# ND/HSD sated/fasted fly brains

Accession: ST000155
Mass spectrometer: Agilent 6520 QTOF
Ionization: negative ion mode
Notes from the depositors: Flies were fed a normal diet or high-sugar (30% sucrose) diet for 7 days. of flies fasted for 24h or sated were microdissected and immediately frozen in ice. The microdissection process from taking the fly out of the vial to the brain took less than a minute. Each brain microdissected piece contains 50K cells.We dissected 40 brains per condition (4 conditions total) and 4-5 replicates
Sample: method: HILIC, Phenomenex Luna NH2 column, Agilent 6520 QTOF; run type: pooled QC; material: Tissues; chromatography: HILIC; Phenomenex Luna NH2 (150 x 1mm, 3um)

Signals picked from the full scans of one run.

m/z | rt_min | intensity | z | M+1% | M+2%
698.495 | 12.03 | 6.9e2 | - | - | -
518.287 | 12.05 | 2.3e3 | - | - | -
624.572 | 12.05 | 2.1e3 | - | - | -
232.967 | 12.05 | 1.6e3 | - | - | -
856.392 | 12.05 | 1.5e3 | - | - | -
850.402 | 12.05 | 1.4e3 | - | - | -
460.685 | 12.05 | 1.4e3 | - | - | -
516.644 | 12.05 | 1.3e3 | - | - | -
332.794 | 12.05 | 1.1e3 | - | - | -
636.548 | 12.05 | 1.0e3 | - | - | -
1034.245 | 12.05 | 9.6e2 | - | - | -
522.634 | 12.05 | 8.3e2 | - | - | -
654.549 | 12.05 | 6.9e2 | - | - | -
832.399 | 12.07 | 8.0e2 | - | - | -
908.354 | 12.08 | 1.3e3 | - | - | -
966.300 | 12.10 | 1.0e3 | - | - | -
883.357 | 12.10 | 9.2e2 | - | - | -
763.452 | 12.10 | 7.6e2 | - | - | -
456.652 | 12.12 | 7.0e2 | - | - | -
825.401 | 12.13 | 7.6e2 | - | - | -
851.385 | 12.13 | 7.3e2 | - | - | -
810.400 | 12.15 | 1.9e3 | - | - | -
910.342 | 12.15 | 1.7e3 | - | - | -
708.497 | 12.15 | 8.0e2 | - | - | -
1044.227 | 12.15 | 7.4e2 | - | - | -
854.384 | 12.17 | 1.8e3 | - | - | -
710.498 | 12.18 | 1.5e3 | 2 | 89 | -
248.882 | 12.20 | 2.3e3 | - | - | -
252.875 | 12.20 | 1.4e3 | - | - | -
292.891 | 12.20 | 1.0e3 | - | - | -
723.502 | 12.20 | 1.0e3 | 2 | 80 | -
314.853 | 12.22 | 2.2e3 | - | - | -
550.672 | 12.22 | 2.2e3 | - | - | -
296.971 | 12.22 | 1.9e3 | - | - | -
272.925 | 12.22 | 1.7e3 | - | - | -
807.006 | 12.22 | 1.7e3 | - | - | -
608.627 | 12.22 | 1.7e3 | - | - | -
706.015 | 12.22 | 1.7e3 | - | - | -
318.847 | 12.22 | 1.6e3 | - | - | -
434.759 | 12.22 | 1.6e3 | - | - | -
